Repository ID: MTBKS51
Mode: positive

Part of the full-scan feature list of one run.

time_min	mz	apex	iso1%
17.33	513.401	9.1e1	-
17.33	750.504	7.1e1	-
17.33	409.344	6.7e1	-
17.33	398.367	6.1e1	-
17.33	727.632	5.3e1	-
17.33	382.325	5.1e1	-
17.33	703.674	4.9e1	-
17.33	525.499	1.5e2	-
17.33	652.644	1.2e2	-
17.33	692.671	1.2e2	-
17.33	569.463	1.0e2	-
17.33	459.339	1.0e2	-
17.33	489.402	1.0e2	-
17.33	488.408	1.0e2	-
17.33	394.338	9.9e1	-
17.33	395.334	8.6e1	-
17.33	744.577	8.1e1	-
17.33	527.525	7.9e1	-
17.33	570.586	6.6e1	-
17.33	746.708	6.6e1	-
17.33	722.561	6.3e1	-
17.34	587.502	1.5e2	-
17.34	483.425	1.5e2	-
17.34	512.403	1.5e2	-
17.34	415.297	1.0e2	-
17.34	666.659	9.6e1	-
17.34	470.453	8.5e1	-
17.34	442.425	6.8e1	-
17.34	146.981	6.2e1	-
17.35	638.628	1.5e2	-
17.35	643.561	1.2e2	-
17.35	713.597	8.6e1	-
17.35	703.521	8.1e1	-
17.35	745.576	7.1e1	-
17.35	313.234	7.0e1	-
17.35	998.249	5.1e1	-
17.36	633.584	1.5e2	-
17.36	690.659	1.3e2	-
17.36	439.389	1.1e2	-
17.36	625.615	9.0e1	-
17.36	500.413	7.8e1	-
17.36	513.504	6.6e1	-
17.36	612.157	6.5e1	-
17.36	998.267	5.2e1	80
17.36	367.314	5.0e1	-
17.37	557.446	1.2e2	-
17.37	655.564	1.1e2	-
17.37	688.513	9.7e1	71
17.37	905.676	9.0e1	58
17.37	909.627	8.2e1	-
17.37	754.629	8.1e1	-
17.37	693.688	5.6e1	-
17.38	531.445	1.3e2	-
17.38	655.549	1.0e2	-
17.38	484.479	1.0e2	-
17.38	421.343	9.8e1	-
17.38	425.369	8.1e1	-
17.38	417.305	7.7e1	-
17.38	918.680	6.6e1	-
17.39	865.602	1.1e2	55
17.39	597.487	9.5e1	-
17.39	447.359	8.2e1	-
17.39	431.327	6.6e1	-
17.39	612.623	6.2e1	-
17.39	874.645	6.2e1	-
17.39	751.502	6.0e1	-
17.39	834.211	5.6e1	-
17.39	416.309	4.0e1	-
17.39	464.412	1.5e2	-
17.39	419.323	1.4e2	-
17.39	543.438	1.4e2	-
17.39	498.491	1.4e2	-
17.39	511.485	1.3e2	-
17.39	637.619	1.2e2	-
17.39	583.480	1.0e2	-
17.39	497.467	1.0e2	-
17.39	423.353	8.2e1	-
17.39	456.444	8.0e1	-
17.39	624.522	7.4e1	-
17.39	665.655	6.9e1	-
17.39	412.379	6.7e1	-
17.39	832.225	6.7e1	-
17.39	833.217	6.5e1	-
17.39	687.642	6.1e1	-
17.39	432.346	5.0e1	-
17.39	799.641	4.9e1	-
17.40	821.576	1.2e2	-
17.40	688.642	1.1e2	-
17.40	436.374	1.0e2	-
17.40	730.679	9.9e1	-
17.40	483.453	9.8e1	-
17.40	659.605	9.2e1	-
17.40	541.430	8.7e1	-
17.40	456.435	7.3e1	-
17.40	830.630	7.2e1	-
17.40	472.376	6.8e1	-
17.40	458.355	5.5e1	-
17.41	652.643	1.4e2	-
17.41	527.416	1.1e2	-
17.41	395.328	9.6e1	-
17.41	338.340	8.8e1	-
17.41	774.586	6.9e1	-
17.41	354.289	6.9e1	-
17.41	567.448	5.1e1	-
17.42	499.390	1.0e2	-
17.42	669.562	1.0e2	-
17.42	691.655	8.2e1	-
17.42	763.512	6.3e1	-
17.42	511.384	5.2e1	-
17.42	677.468	5.0e1	-
17.42	708.500	4.7e1	-
17.43	686.629	1.3e2	-
17.43	473.359	1.3e2	-
17.43	777.541	1.2e2	-
17.43	273.166	1.1e2	-
17.43	724.625	8.3e1	-
17.43	832.217	8.0e1	-
17.43	793.558	7.7e1	-
17.43	714.564	7.6e1	-
17.43	541.543	7.4e1	-
17.43	554.440	7.2e1	-
17.43	471.365	7.0e1	-
17.44	533.464	1.3e2	-
17.44	479.421	1.3e2	-
17.44	712.613	1.2e2	-
17.44	675.644	7.7e1	-
17.44	713.604	7.6e1	-
17.44	752.671	5.9e1	-
17.44	427.394	5.8e1	-
17.44	385.282	4.4e1	-
17.44	733.529	1.3e2	-
17.44	742.619	1.3e2	-
17.44	502.421	1.2e2	-
17.44	475.386	1.2e2	-
17.44	786.615	8.5e1	-
17.44	743.598	7.1e1	-
17.44	428.409	5.9e1	-
17.44	382.333	5.5e1	-
17.44	556.574	5.4e1	-
17.44	905.698	4.9e1	-
17.45	657.562	1.3e2	-
17.45	705.497	8.3e1	-
17.45	513.509	7.9e1	-
17.45	718.690	7.7e1	-
17.45	533.360	6.1e1	-
17.46	698.605	1.5e2	-
17.46	461.372	1.2e2	-
17.46	407.330	1.0e2	-
17.46	474.388	1.0e2	-
17.46	460.374	8.5e1	-
17.46	409.348	8.4e1	-
17.46	711.610	7.6e1	-
17.46	754.657	7.6e1	-
17.46	715.570	7.2e1	-
17.46	371.270	5.1e1	-
17.46	690.504	4.7e1	-
17.46	458.368	4.7e1	-
17.47	589.529	1.4e2	-
17.47	668.595	1.2e2	-
17.47	696.610	1.1e2	-
17.47	617.568	1.1e2	-
17.47	397.338	9.9e1	-
17.47	704.671	9.8e1	-
17.47	484.479	8.3e1	-
17.47	541.537	8.2e1	-
17.47	716.681	7.5e1	-
17.47	834.223	5.7e1	-
17.47	322.295	4.5e1	-
17.48	649.615	1.3e2	-
17.48	462.392	1.1e2	-
17.48	639.519	8.6e1	-
17.48	677.657	8.3e1	-
17.48	665.661	6.8e1	-
17.48	767.611	5.2e1	-
17.48	788.595	5.2e1	-
17.49	631.571	1.5e2	-
17.49	598.504	1.4e2	-
17.49	450.394	1.4e2	-
17.49	645.487	1.1e2	-
17.49	459.341	1.1e2	-
17.49	701.557	8.3e1	-
17.49	744.570	7.8e1	-
17.49	719.530	6.6e1	-
17.49	707.680	6.4e1	-
17.49	291.247	4.8e1	-
17.50	678.667	1.3e2	-
17.50	366.316	1.1e2	-
17.50	706.686	8.8e1	-
17.50	663.636	8.6e1	-
17.50	732.716	5.1e1	-
17.50	603.542	1.5e2	-
17.50	647.594	1.4e2	-
17.50	610.506	1.4e2	-
17.50	517.423	1.3e2	-
17.50	473.360	1.2e2	-
17.50	488.404	1.1e2	-
17.50	497.474	1.1e2	-
17.50	394.333	9.0e1	-
17.50	684.195	8.2e1	-
17.50	625.524	7.7e1	-
17.50	747.565	6.4e1	-
17.50	691.496	4.7e1	-
17.50	611.166	3.9e1	-
17.51	459.338	1.1e2	-
17.51	407.325	1.1e2	-
17.51	661.479	7.3e1	-
17.51	417.315	7.2e1	-
17.51	402.285	5.6e1	-
17.51	834.211	5.6e1	-
17.51	418.329	5.3e1	-
17.52	479.417	1.2e2	-
17.52	689.517	8.3e1	-
17.52	460.362	7.3e1	-
17.52	472.370	6.5e1	-
17.52	541.421	6.4e1	-
17.52	667.671	5.4e1	-
17.52	759.569	4.7e1	-
17.53	493.435	1.5e2	-
17.53	635.608	1.3e2	-
17.53	514.419	1.3e2	-
17.53	763.506	4.2e1	-
17.54	623.601	1.4e2	-
17.54	481.435	1.4e2	-
17.54	495.456	1.3e2	-
17.54	568.449	1.1e2	-
17.54	718.681	8.4e1	-
17.54	689.651	7.7e1	-
17.54	533.355	6.5e1	-
17.54	777.573	6.0e1	-
17.54	514.515	5.6e1	-
17.54	195.124	4.5e1	-
17.55	628.555	1.5e2	-
17.55	498.483	1.3e2	-
17.55	659.598	1.0e2	-
17.55	663.625	1.0e2	-
17.55	515.416	1.0e2	-
17.55	659.495	7.3e1	-
17.55	561.491	1.5e2	-
17.55	698.596	1.3e2	-
17.55	497.465	1.2e2	-
17.55	652.654	1.2e2	-
17.55	704.520	7.3e1	-
17.55	527.527	7.3e1	-
17.55	398.356	6.6e1	-
17.55	471.355	6.3e1	-
17.55	382.332	5.1e1	-
17.55	458.358	4.6e1	-
17.56	685.563	1.3e2	-
17.56	613.515	1.1e2	-
17.56	425.363	9.7e1	-
17.56	726.627	9.5e1	-
17.56	379.297	8.9e1	-
17.56	730.693	6.1e1	-
17.57	503.416	1.4e2	-
17.57	495.448	1.3e2	-
17.57	479.424	1.3e2	-
17.57	690.658	1.1e2	-
17.57	475.393	1.1e2	-
17.57	673.608	8.6e1	-
17.57	423.353	8.5e1	-
17.57	527.518	8.3e1	-
17.57	582.479	7.9e1	-
17.57	182.191	3.7e1	-
17.57	717.682	3.7e1	-
17.58	647.605	1.3e2	-
17.58	637.622	1.3e2	-
17.58	680.663	1.2e2	-
17.58	461.373	1.1e2	-
17.58	669.569	9.7e1	-
17.58	422.364	9.0e1	-
17.58	486.389	8.9e1	-
17.58	420.345	8.2e1	-
17.58	760.564	4.8e1	-
17.58	384.343	4.7e1	-
17.59	585.482	1.3e2	-
17.59	627.536	1.2e2	-
17.59	703.529	1.0e2	-
17.59	434.367	8.0e1	-
17.59	474.388	8.0e1	-
17.59	730.563	5.8e1	-
17.59	406.336	5.4e1	-
17.59	605.410	5.1e1	-
17.59	430.324	4.7e1	-
17.60	470.452	8.9e1	-
17.60	541.545	8.7e1	-
17.60	523.839	6.6e1	-
17.60	145.988	5.6e1	-
17.60	392.313	4.3e1	-
17.60	686.182	4.2e1	-
17.61	473.357	1.2e2	-
17.61	651.630	1.1e2	-
17.61	675.636	8.1e1	-
17.61	617.453	6.8e1	-
17.61	338.336	5.2e1	-
17.61	273.166	1.5e2	-
17.61	777.213	1.4e2	-
17.61	217.104	1.2e2	-
17.61	488.395	1.0e2	-
17.61	446.335	9.4e1	-
17.61	663.640	9.4e1	-
17.61	619.433	8.7e1	-
17.61	540.426	7.2e1	-
17.61	777.568	5.9e1	-
17.61	626.639	5.1e1	-
17.62	567.554	1.6e2	-
17.62	443.328	1.2e2	-
17.62	415.296	1.1e2	-
17.62	616.453	8.5e1	-
17.62	385.287	6.2e1	-
17.62	689.505	6.1e1	-
17.62	704.539	5.3e1	-
17.62	331.204	4.5e1	-
17.63	686.629	1.2e2	-
17.63	687.604	9.2e1	-
17.63	790.222	8.0e1	70
17.63	663.445	7.5e1	-
17.63	402.291	7.3e1	-
17.63	413.263	5.9e1	-
17.63	229.141	5.0e1	-
17.64	692.672	1.1e2	-
17.64	655.559	9.7e1	-
17.64	639.516	8.4e1	-
17.64	547.380	8.1e1	-
17.64	575.395	7.9e1	-
17.64	747.557	7.7e1	-
17.64	391.289	6.5e1	-
17.64	786.620	5.1e1	-
17.64	744.714	4.4e1	-
17.65	575.516	1.5e2	-
17.66	585.474	1.4e2	-
17.66	676.654	1.4e2	-
17.66	429.309	1.2e2	-
17.66	459.339	1.2e2	-
17.66	583.469	9.6e1	-
17.66	497.478	9.0e1	-
17.66	533.348	8.1e1	-
17.66	691.486	6.3e1	-
17.66	428.416	4.6e1	-
17.66	567.547	1.5e2	-
17.66	626.542	1.4e2	-
17.66	705.506	8.2e1	-
17.66	625.631	7.8e1	-
17.66	612.620	6.9e1	-
17.66	542.549	5.8e1	-
17.66	731.575	5.1e1	-
17.67	672.611	1.5e2	-
17.67	514.426	9.3e1	-
17.67	667.542	9.1e1	-
17.67	583.588	8.7e1	-
17.67	541.535	8.0e1	-
17.67	706.694	6.8e1	-
17.67	556.566	5.4e1	-
17.67	532.345	4.7e1	-
17.67	505.304	4.3e1	-
17.68	479.420	1.4e2	-
17.68	657.573	1.2e2	-
17.68	436.377	1.0e2	-
17.68	625.515	9.0e1	-
17.68	675.501	8.5e1	-
17.68	718.684	8.0e1	-
17.68	523.839	6.3e1	-
17.68	428.406	5.2e1	-
17.68	354.292	4.6e1	-
17.69	437.369	9.0e1	-
17.69	460.371	8.8e1	-
17.69	675.624	8.2e1	-
17.69	689.642	7.3e1	-
17.69	483.370	6.7e1	-
17.69	513.507	6.7e1	-
17.69	663.459	6.6e1	-
17.70	366.313	1.5e2	-
17.70	517.434	1.5e2	-
17.70	543.435	1.4e2	-
17.70	498.483	1.4e2	-
17.70	495.444	1.3e2	-
17.70	682.605	1.2e2	-
17.70	273.163	1.1e2	-
17.70	611.499	9.9e1	-
17.70	727.621	8.4e1	-
17.70	691.527	6.7e1	-
17.70	687.634	6.7e1	-
17.70	707.483	6.5e1	-
17.70	338.340	4.9e1	-
17.70	358.262	4.7e1	-
17.70	195.124	4.1e1	-
17.71	441.356	1.4e2	-
17.71	617.562	1.4e2	-
17.71	408.350	1.2e2	-
17.71	484.472	1.0e2	-
17.71	501.404	1.0e2	-
17.71	575.409	9.4e1	-
17.71	322.288	7.4e1	-
17.71	381.322	5.3e1	-
17.71	906.229	5.2e1	-
17.71	482.818	4.9e1	-
17.72	545.462	1.5e2	-
17.72	613.516	1.3e2	-
17.72	503.413	1.3e2	-
17.72	512.402	1.2e2	-
17.72	497.467	1.2e2	-
